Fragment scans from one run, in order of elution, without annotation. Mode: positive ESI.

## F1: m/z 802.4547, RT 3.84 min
mz 139.0538 intens 5.7 / mz 182.1092 intens 6.5 / mz 242.9005 intens 5.6 / mz 303.1751 intens 5.4 / mz 309.1110 intens 6.5 / mz 427.1034 intens 6.1 / mz 464.8697 intens 7.0 / mz 469.2145 intens 7.8 / mz 492.7537 intens 7.0 / mz 525.3075 intens 6.5 / mz 540.2850 intens 5.6 / mz 611.3342 intens 5.6 / mz 661.2871 intens 5.9 / mz 764.8699 intens 5.6 / mz 799.9926 intens 17.7 / mz 800.4243 intens 6.7 / mz 800.4858 intens 10.9 / mz 802.4548 intens 100.0

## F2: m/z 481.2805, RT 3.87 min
mz 110.0668 intens 16.3 / mz 123.9194 intens 18.7 / mz 133.0904 intens 19.4 / mz 143.0777 intens 14.5 / mz 167.0916 intens 20.4 / mz 205.0920 intens 14.2 / mz 207.1453 intens 18.3 / mz 247.1439 intens 14.9 / mz 261.1273 intens 13.8 / mz 317.1304 intens 14.2 / mz 361.1975 intens 13.8 / mz 367.0822 intens 14.2 / mz 409.2354 intens 29.1 / mz 421.2530 intens 32.9 / mz 423.2633 intens 15.6 / mz 445.2516 intens 15.2 / mz 463.2648 intens 31.8 / mz 481.2751 intens 100.0

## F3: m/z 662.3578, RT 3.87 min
mz 89.0596 intens 13.3 / mz 133.0882 intens 10.2 / mz 134.1095 intens 6.9 / mz 136.0432 intens 6.7 / mz 203.0885 intens 7.1 / mz 213.0693 intens 7.8 / mz 224.1162 intens 15.1 / mz 250.9561 intens 6.9 / mz 313.1214 intens 7.1 / mz 338.0842 intens 7.6 / mz 355.2285 intens 7.4 / mz 581.2692 intens 6.9 / mz 621.0966 intens 10.4 / mz 659.3637 intens 8.5 / mz 659.8852 intens 30.8 / mz 660.1888 intens 8.1 / mz 660.3818 intens 15.6 / mz 662.3600 intens 100.0

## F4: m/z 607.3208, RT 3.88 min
mz 89.0591 intens 6.8 / mz 133.0838 intens 7.9 / mz 165.0756 intens 3.1 / mz 180.1037 intens 50.5 / mz 181.1040 intens 7.3 / mz 202.0972 intens 3.7 / mz 217.1459 intens 3.3 / mz 221.1368 intens 3.7 / mz 232.1366 intens 3.1 / mz 235.0928 intens 3.2 / mz 303.1707 intens 29.1 / mz 304.1786 intens 4.8 / mz 329.1740 intens 5.1 / mz 419.2190 intens 4.3 / mz 447.1352 intens 3.1 / mz 541.0387 intens 3.8 / mz 604.3641 intens 4.0 / mz 607.3280 intens 100.0

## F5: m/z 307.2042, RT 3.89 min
mz 121.0140 intens 17.5 / mz 122.0966 intens 15.4 / mz 126.0896 intens 3.5 / mz 137.0086 intens 18.3 / mz 153.0027 intens 17.4 / mz 155.0191 intens 8.7 / mz 164.1066 intens 6.2 / mz 171.0136 intens 36.2 / mz 172.0140 intens 4.0 / mz 182.1171 intens 61.6 / mz 183.1191 intens 9.0 / mz 205.1082 intens 4.1 / mz 223.1175 intens 22.2 / mz 224.1201 intens 4.7 / mz 239.1133 intens 10.7 / mz 247.1803 intens 9.8 / mz 289.2009 intens 6.8 / mz 307.2084 intens 100.0

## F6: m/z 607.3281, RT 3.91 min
mz 89.0538 intens 5.8 / mz 115.0751 intens 2.5 / mz 155.1008 intens 3.3 / mz 177.1028 intens 2.8 / mz 180.1037 intens 16.6 / mz 216.1284 intens 2.3 / mz 281.1294 intens 2.7 / mz 303.1739 intens 6.8 / mz 325.0854 intens 2.6 / mz 329.1752 intens 2.4 / mz 419.2318 intens 2.3 / mz 478.9767 intens 2.6 / mz 482.2293 intens 3.0 / mz 570.2478 intens 3.9 / mz 580.9120 intens 2.7 / mz 605.2687 intens 2.8 / mz 605.3742 intens 3.8 / mz 607.3298 intens 100.0

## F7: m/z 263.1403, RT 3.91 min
mz 81.0696 intens 7.3 / mz 106.9976 intens 6.3 / mz 116.0040 intens 11.2 / mz 124.0019 intens 9.6 / mz 125.0091 intens 11.9 / mz 126.0103 intens 6.8 / mz 137.0084 intens 6.4 / mz 149.0468 intens 5.7 / mz 157.0453 intens 8.8 / mz 158.0526 intens 37.1 / mz 167.0587 intens 9.8 / mz 168.0583 intens 7.3 / mz 171.0154 intens 5.7 / mz 191.0894 intens 10.2 / mz 200.0988 intens 100.0 / mz 201.1034 intens 11.0 / mz 209.1042 intens 8.8 / mz 263.1371 intens 17.7

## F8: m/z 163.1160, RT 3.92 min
mz 85.1047 intens 8.2 / mz 93.0365 intens 10.5 / mz 98.0111 intens 20.1 / mz 104.0138 intens 8.9 / mz 107.0184 intens 11.0 / mz 119.0462 intens 12.6 / mz 121.0671 intens 8.9 / mz 127.0943 intens 25.6 / mz 128.0535 intens 13.0 / mz 137.0567 intens 100.0 / mz 138.9108 intens 11.2 / mz 140.0608 intens 24.7 / mz 141.0477 intens 8.2 / mz 145.1031 intens 38.2 / mz 146.0605 intens 8.2 / mz 149.0656 intens 20.8 / mz 160.0697 intens 13.0 / mz 163.1154 intens 57.9

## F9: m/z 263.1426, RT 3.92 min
mz 107.0868 intens 2.7 / mz 116.0078 intens 7.7 / mz 117.0056 intens 3.2 / mz 132.9646 intens 2.9 / mz 152.9959 intens 3.2 / mz 158.0513 intens 19.5 / mz 167.0552 intens 3.7 / mz 187.0470 intens 2.7 / mz 188.0528 intens 3.1 / mz 190.0734 intens 3.0 / mz 191.0949 intens 5.3 / mz 198.9034 intens 2.8 / mz 200.0993 intens 100.0 / mz 202.0718 intens 3.2 / mz 221.0702 intens 2.7 / mz 234.9403 intens 3.0 / mz 261.1080 intens 3.0 / mz 263.1404 intens 19.0

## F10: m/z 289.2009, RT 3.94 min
mz 121.0135 intens 32.3 / mz 122.0143 intens 4.9 / mz 137.0081 intens 57.0 / mz 138.0099 intens 12.2 / mz 139.0237 intens 7.3 / mz 153.0031 intens 47.9 / mz 154.0048 intens 3.8 / mz 155.0187 intens 38.0 / mz 156.0190 intens 5.6 / mz 171.0135 intens 100.0 / mz 172.0143 intens 16.7 / mz 173.0124 intens 5.2 / mz 205.1053 intens 7.4 / mz 221.1029 intens 4.5 / mz 223.1166 intens 64.0 / mz 224.1192 intens 11.5 / mz 239.1131 intens 41.5 / mz 240.1133 intens 7.6

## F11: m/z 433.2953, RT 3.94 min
mz 99.0797 intens 5.8 / mz 179.0002 intens 18.1 / mz 180.9789 intens 11.8 / mz 194.9971 intens 29.7 / mz 197.0068 intens 18.2 / mz 198.9898 intens 18.4 / mz 210.9904 intens 6.8 / mz 213.0061 intens 40.8 / mz 214.9900 intens 16.4 / mz 217.0036 intens 11.3 / mz 228.9991 intens 12.0 / mz 230.0012 intens 6.9 / mz 232.9978 intens 6.5 / mz 267.0896 intens 10.4 / mz 281.1060 intens 7.6 / mz 283.0829 intens 9.0 / mz 352.1935 intens 6.0 / mz 433.2988 intens 100.0

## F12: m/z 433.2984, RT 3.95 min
mz 164.9877 intens 10.3 / mz 179.0006 intens 12.2 / mz 180.9799 intens 6.6 / mz 194.9968 intens 14.1 / mz 197.0139 intens 18.4 / mz 198.0101 intens 6.3 / mz 198.9905 intens 8.8 / mz 210.9910 intens 11.5 / mz 211.9940 intens 6.0 / mz 213.0079 intens 16.6 / mz 214.0110 intens 12.0 / mz 214.9803 intens 7.9 / mz 216.9787 intens 6.4 / mz 228.9993 intens 15.7 / mz 247.0119 intens 7.6 / mz 267.0920 intens 11.0 / mz 281.1046 intens 12.2 / mz 433.2976 intens 100.0

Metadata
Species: Homo sapiens
Acquired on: maXis impact HD
Extract: 90% ethanol-water
Material: stool (fecal swab)
Method: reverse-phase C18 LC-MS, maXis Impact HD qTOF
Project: American Gut Phase 1 - Metabolomics
MassIVE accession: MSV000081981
